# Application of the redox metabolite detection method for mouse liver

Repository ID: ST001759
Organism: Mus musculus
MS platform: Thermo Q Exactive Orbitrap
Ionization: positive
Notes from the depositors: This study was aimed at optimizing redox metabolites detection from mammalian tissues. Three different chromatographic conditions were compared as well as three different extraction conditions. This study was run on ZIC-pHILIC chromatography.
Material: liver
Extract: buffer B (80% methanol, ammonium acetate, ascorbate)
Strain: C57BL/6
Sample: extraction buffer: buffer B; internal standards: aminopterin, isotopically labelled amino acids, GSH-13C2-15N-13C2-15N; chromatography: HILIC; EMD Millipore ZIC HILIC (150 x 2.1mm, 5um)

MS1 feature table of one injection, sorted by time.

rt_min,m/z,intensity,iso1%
9.95,422.337,2.8e4,-
9.95,276.994,2.7e4,-
9.95,546.463,2.4e4,-
9.95,88.112,2.3e4,-
9.97,622.033,1.4e5,-
9.97,253.008,1.3e5,-
9.97,111.092,1.3e5,-
9.97,310.113,8.8e4,-
9.97,309.129,5.0e4,-
9.97,447.003,4.5e4,-
9.97,297.058,3.9e4,-
9.97,240.142,3.2e4,-
9.97,294.962,3.2e4,-
9.97,252.159,3.0e4,-
9.97,121.040,2.6e4,-
10.00,284.196,1.5e5,-
10.00,214.091,9.3e4,-
10.00,184.181,5.8e4,-
10.00,210.196,5.3e4,-
10.00,336.140,3.7e4,-
10.00,275.052,3.1e4,-
10.00,185.117,2.6e4,-
10.00,211.169,2.4e4,-
10.00,222.112,2.3e4,-
10.04,218.150,1.6e5,-
10.04,519.039,1.6e5,-
10.04,360.150,8.5e4,-
10.04,120.065,7.7e4,-
10.04,491.032,6.5e4,-
10.04,541.021,6.4e4,-
10.04,468.016,5.7e4,-
10.04,335.063,5.1e4,-
10.04,185.092,3.5e4,-
10.04,274.990,3.3e4,-
10.04,220.177,2.7e4,-
10.07,97.028,1.1e5,-
10.07,213.016,1.0e5,-
10.07,472.001,8.2e4,-
10.07,649.079,6.4e4,-
10.07,752.071,4.7e4,-
10.07,600.519,4.6e4,-
10.07,184.980,4.4e4,-
10.07,774.053,3.9e4,-
10.07,388.181,3.8e4,-
10.07,128.071,3.7e4,-
10.07,507.010,3.2e4,-
10.07,366.109,3.1e4,-
10.07,196.073,3.1e4,-
10.07,226.097,2.7e4,-
10.07,120.044,2.0e4,-
10.11,245.113,1.3e5,-
10.11,249.063,1.2e5,-
10.11,212.043,1.2e5,-
10.11,405.009,9.8e4,-
10.11,422.036,8.3e4,-
10.11,276.119,7.2e4,-
10.11,671.061,6.8e4,-
10.11,342.069,4.8e4,-
10.11,162.998,4.4e4,-
10.11,625.115,4.0e4,-
10.11,460.269,3.3e4,-
10.11,182.165,3.3e4,-
10.11,954.104,3.0e4,-
10.11,287.221,2.6e4,-
10.11,252.159,2.4e4,-
10.15,511.097,1.2e5,-
10.15,227.064,4.9e4,-
10.15,404.016,4.4e4,-
10.15,370.100,4.4e4,-
10.15,149.060,3.5e4,-
10.15,426.991,2.8e4,-
10.15,150.027,2.7e4,-
10.15,223.064,2.6e4,-
10.15,251.047,2.3e4,-
10.15,138.091,2.3e4,-
10.15,157.080,2.0e4,-
10.18,390.988,6.4e4,-
10.18,646.037,6.1e4,-
10.18,674.034,5.4e4,-
10.18,668.018,4.0e4,-
10.18,362.999,2.6e4,-
10.18,570.457,2.5e4,-
10.18,210.035,1.9e4,-
10.22,234.077,1.5e5,-
10.22,250.051,9.1e4,-
10.22,129.139,6.3e4,-
10.22,214.969,6.1e4,-
10.22,172.072,4.8e4,-
10.22,450.158,4.4e4,-
10.22,353.111,4.4e4,-
10.22,260.053,4.3e4,-
10.22,381.079,3.1e4,-
10.22,220.133,2.5e4,-
10.22,309.227,2.4e4,-
10.22,305.268,2.3e4,-
10.22,297.058,1.9e4,-
10.26,141.051,7.3e4,-
10.26,214.180,3.1e4,-
10.29,162.929,6.4e4,-
10.29,107.070,3.1e4,-
10.29,213.048,3.1e4,-
10.29,126.103,2.8e4,-
10.29,236.897,2.6e4,-
10.33,144.927,1.1e5,-
10.33,186.944,5.3e4,-
10.33,234.918,5.2e4,-
10.33,137.984,4.8e4,-
10.33,191.066,4.6e4,-
10.33,439.142,4.4e4,-
10.33,231.097,4.3e4,-
10.33,82.014,3.5e4,-
10.33,268.893,3.3e4,-
10.33,123.117,3.2e4,-
10.33,457.158,2.0e4,-
10.33,708.487,1.9e4,-
10.36,202.922,1.4e5,-
10.36,136.950,7.4e4,-
10.36,120.972,3.1e4,-
10.36,179.064,2.8e4,-
10.36,131.118,2.8e4,-
10.36,172.097,2.8e4,-
10.36,372.066,2.7e4,-
10.36,118.068,2.3e4,-
10.36,171.959,2.3e4,-
10.36,118.065,2.1e4,-
10.36,211.169,2.0e4,-
10.36,352.055,2.0e4,-
10.36,218.895,1.9e4,-
10.36,96.044,1.8e4,-
10.36,84.044,1.7e4,-
10.40,415.000,6.2e4,-
10.40,249.045,4.5e4,-
10.40,758.219,3.2e4,-
10.40,201.087,3.0e4,-
10.40,274.990,2.6e4,-
10.40,215.103,2.5e4,-
10.40,173.154,2.4e4,-
10.40,140.959,2.2e4,-
10.40,170.118,2.2e4,-
10.40,161.092,1.7e4,-
10.44,299.121,4.9e4,-
10.44,168.946,4.4e4,-
10.44,244.964,4.3e4,-
10.44,122.006,4.0e4,-
10.44,141.091,3.8e4,-
10.44,203.956,3.7e4,-
10.44,127.075,2.8e4,-
10.44,521.381,2.6e4,-
10.44,358.980,2.5e4,-
10.44,198.001,2.0e4,-
10.47,229.235,2.9e4,-
10.47,354.139,2.8e4,-
10.47,332.005,2.6e4,-
10.47,588.446,2.6e4,-
10.47,493.408,2.5e4,-
10.47,220.133,2.3e4,-
10.47,122.060,2.1e4,-
10.51,239.014,1.1e5,-
10.51,150.998,1.1e5,-
10.51,222.982,7.5e4,-
10.51,207.972,4.1e4,-
10.51,147.169,3.0e4,-
10.51,185.117,2.8e4,-
10.51,125.038,2.8e4,-
10.55,185.990,1.4e5,-
10.55,178.993,9.9e4,-
10.55,262.151,8.7e4,-
10.55,190.050,3.8e4,-
10.55,72.081,3.5e4,-
10.55,82.014,3.3e4,-
10.55,180.044,3.0e4,-
10.55,557.246,2.9e4,-
10.55,368.023,2.8e4,-
10.55,120.966,2.7e4,-
10.55,217.107,2.5e4,-
10.55,141.066,2.3e4,-
10.55,141.139,2.1e4,-
10.55,163.112,1.8e4,-
10.58,346.040,1.1e5,-
10.58,221.111,4.2e4,-
10.58,234.144,4.2e4,-
10.58,173.165,3.9e4,-
10.58,200.975,3.4e4,-
10.58,240.142,2.9e4,-
10.58,417.040,2.9e4,-
10.58,336.311,2.9e4,-
10.58,305.949,2.8e4,-
10.58,168.138,2.7e4,-
10.58,159.138,2.6e4,-
10.58,309.227,2.3e4,-
10.58,165.088,1.8e4,-
10.62,305.000,1.2e5,-
10.62,472.340,3.6e4,-
10.62,112.051,3.5e4,-
10.62,283.967,3.4e4,-
10.62,214.180,3.3e4,-
10.62,186.149,3.1e4,-
10.62,251.047,3.0e4,-
10.62,168.123,3.0e4,-
10.62,260.053,2.9e4,-
